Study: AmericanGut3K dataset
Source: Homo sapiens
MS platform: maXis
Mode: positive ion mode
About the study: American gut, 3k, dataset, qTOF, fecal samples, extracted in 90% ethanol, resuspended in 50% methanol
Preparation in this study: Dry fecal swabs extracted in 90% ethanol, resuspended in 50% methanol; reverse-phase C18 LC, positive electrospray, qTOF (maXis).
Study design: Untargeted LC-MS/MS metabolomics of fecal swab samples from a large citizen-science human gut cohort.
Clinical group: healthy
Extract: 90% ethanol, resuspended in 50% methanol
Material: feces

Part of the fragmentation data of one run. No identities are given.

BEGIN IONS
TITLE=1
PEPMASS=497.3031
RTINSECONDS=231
89.0583 100
124.0793 15
133.0837 70
166.0902 14
177.1109 57
188.1027 14
215.1263 91
216.1300 14
221.1358 19
479.2780 25
END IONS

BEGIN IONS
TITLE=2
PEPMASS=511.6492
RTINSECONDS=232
89.0581 69
133.0840 94
144.0745 16
146.0937 19
177.1113 69
188.1046 16
215.1263 100
221.1363 20
479.2831 18
497.2944 20
END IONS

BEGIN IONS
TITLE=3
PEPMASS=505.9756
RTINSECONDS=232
80.0536 22
89.0583 100
102.0663 22
124.0803 24
133.0850 68
146.0934 28
155.0969 30
177.1116 48
199.1262 17
221.1396 22
END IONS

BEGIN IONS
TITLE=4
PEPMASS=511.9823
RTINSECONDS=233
89.0573 66
102.0683 12
133.0835 69
155.0961 15
166.0885 12
177.1095 16
215.1267 100
221.1387 21
479.2866 14
497.2951 15
END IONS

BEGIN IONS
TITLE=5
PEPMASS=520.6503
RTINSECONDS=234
80.0544 15
87.0424 18
89.0583 100
102.0665 22
124.0806 25
133.0846 81
146.0918 29
155.0978 32
177.1127 79
221.1387 19
END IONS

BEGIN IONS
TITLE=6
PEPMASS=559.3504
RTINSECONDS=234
89.0594 15
133.0849 17
215.1262 100
216.1302 12
259.1527 18
303.1794 10
523.3089 19
541.3210 25
557.3073 8
559.3523 14
END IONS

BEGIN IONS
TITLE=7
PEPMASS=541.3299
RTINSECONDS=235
80.0535 19
87.0428 12
89.0580 78
124.0800 16
133.0846 53
177.1104 40
215.1270 100
221.1347 19
523.3041 29
541.3229 15
END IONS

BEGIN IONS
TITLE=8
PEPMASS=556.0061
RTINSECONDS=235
89.0588 55
124.0800 11
133.0847 51
177.1098 33
215.1271 100
216.1315 11
221.1358 13
303.1783 21
523.3126 17
541.3250 14
END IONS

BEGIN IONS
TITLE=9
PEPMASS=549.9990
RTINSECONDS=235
87.0427 17
89.0581 77
102.0671 23
124.0792 14
133.0843 100
155.0957 15
177.1117 65
188.1030 13
199.1250 20
221.1366 22
END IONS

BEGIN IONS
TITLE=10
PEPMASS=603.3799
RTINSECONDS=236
133.0850 11
215.1266 100
216.1308 17
259.1530 15
303.1785 10
347.2047 7
567.3351 15
585.3505 18
586.3542 10
603.3771 24
END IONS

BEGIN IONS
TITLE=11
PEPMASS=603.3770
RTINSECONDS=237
89.0592 11
133.0842 11
215.1260 100
216.1282 7
259.1538 17
303.1812 16
567.3325 11
585.3463 18
586.3569 6
603.3755 13
END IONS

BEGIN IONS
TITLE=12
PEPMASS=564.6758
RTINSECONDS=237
80.0526 15
87.0416 20
89.0578 91
102.0656 16
124.0801 15
133.0842 100
155.0986 22
177.1113 69
221.1366 26
243.1491 18
END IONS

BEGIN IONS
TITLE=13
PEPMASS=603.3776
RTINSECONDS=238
89.0586 12
133.0845 20
215.1264 100
216.1285 13
259.1531 12
303.1775 12
347.2043 9
567.3472 8
585.3450 12
603.3808 24
END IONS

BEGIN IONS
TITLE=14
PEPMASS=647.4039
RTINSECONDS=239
89.0588 14
133.0850 15
197.1138 8
215.1262 100
216.1291 9
259.1517 19
303.1794 9
611.3685 9
629.3762 14
647.4037 30
END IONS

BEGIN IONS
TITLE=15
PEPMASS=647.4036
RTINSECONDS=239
89.0580 10
133.0848 10
197.1142 7
215.1269 100
216.1307 16
259.1531 22
303.1783 16
611.3646 9
629.3792 15
647.4033 25
END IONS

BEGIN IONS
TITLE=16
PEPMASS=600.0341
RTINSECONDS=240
89.0568 44
90.0626 21
124.0799 33
133.0838 100
144.0753 26
177.1087 51
199.1272 17
210.1116 20
215.1265 92
221.1366 24
END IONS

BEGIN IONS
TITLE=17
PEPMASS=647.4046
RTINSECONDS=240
89.0606 14
133.0837 12
215.1268 100
216.1313 21
259.1537 19
303.1793 10
391.2316 6
611.3630 12
629.3696 13
647.4019 22
END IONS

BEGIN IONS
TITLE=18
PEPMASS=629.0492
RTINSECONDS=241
87.0427 28
89.0569 40
102.0650 35
133.0841 98
168.1052 16
177.1100 25
210.1150 16
215.1285 100
303.1639 15
547.3407 15
END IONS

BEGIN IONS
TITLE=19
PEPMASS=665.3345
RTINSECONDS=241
115.0761 8
216.1317 6
231.1235 8
477.2297 6
514.1556 6
647.3498 6
662.8449 6
663.3604 12
663.4460 7
665.3359 100
END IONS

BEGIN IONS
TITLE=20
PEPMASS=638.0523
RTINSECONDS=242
87.0423 14
89.0579 76
102.0660 12
133.0850 100
144.0768 13
155.0990 23
177.1117 66
221.1376 57
257.8278 12
635.3328 14
END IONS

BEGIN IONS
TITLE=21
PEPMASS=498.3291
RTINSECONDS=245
80.0533 17
87.0466 16
89.0576 26
133.0850 33
146.0945 12
177.1116 36
199.1304 100
229.1387 13
463.2937 15
498.3220 36
END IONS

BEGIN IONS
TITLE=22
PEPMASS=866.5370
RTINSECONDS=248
131.0669 15
133.0800 12
215.1272 84
259.1478 19
303.1831 14
443.2602 11
539.3191 12
719.4299 14
803.2686 11
866.5393 100
END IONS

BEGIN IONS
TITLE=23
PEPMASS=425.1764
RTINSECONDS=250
133.1011 9
163.1122 9
181.1162 7
189.1301 7
215.1260 7
247.1446 7
310.8544 7
365.1555 12
398.2016 8
425.1793 100
END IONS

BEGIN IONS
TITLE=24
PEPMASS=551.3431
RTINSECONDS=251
89.0558 23
124.0776 8
133.0843 19
147.0638 7
155.0936 9
174.0610 6
177.1120 7
199.1313 100
548.3126 23
549.3050 11
END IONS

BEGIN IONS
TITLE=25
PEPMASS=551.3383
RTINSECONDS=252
87.0428 13
89.0569 22
133.0847 18
143.1043 10
199.1314 100
200.1357 14
243.1572 17
332.2219 11
548.3043 22
549.3276 13
END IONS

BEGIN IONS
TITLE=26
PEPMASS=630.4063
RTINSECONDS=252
89.0584 16
133.0850 22
168.1050 12
199.1295 100
200.1334 18
221.1389 12
243.1525 13
265.1636 12
595.3738 22
630.4050 86
END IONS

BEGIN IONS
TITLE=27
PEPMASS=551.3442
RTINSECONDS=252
124.0789 14
177.1113 16
199.1306 100
297.1505 11
300.1827 13
310.1952 10
485.2912 9
525.2944 9
549.2822 11
549.3223 12
END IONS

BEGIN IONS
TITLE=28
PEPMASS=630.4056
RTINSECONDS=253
89.0583 35
133.0835 37
134.0893 6
177.1127 12
199.1327 100
200.1323 15
221.1351 8
287.1949 6
595.3673 14
630.4077 61
END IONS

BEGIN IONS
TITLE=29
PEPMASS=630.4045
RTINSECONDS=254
89.0589 24
107.0673 8
124.0780 15
133.0843 28
177.1134 8
199.1301 100
200.1330 19
221.1386 10
595.3712 14
630.4089 54
END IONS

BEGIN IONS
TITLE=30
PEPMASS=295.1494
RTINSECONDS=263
81.0719 3
95.0845 3
111.1146 3
121.0798 3
193.0127 4
235.1289 8
237.0986 4
258.1496 3
293.0452 6
295.1483 100
END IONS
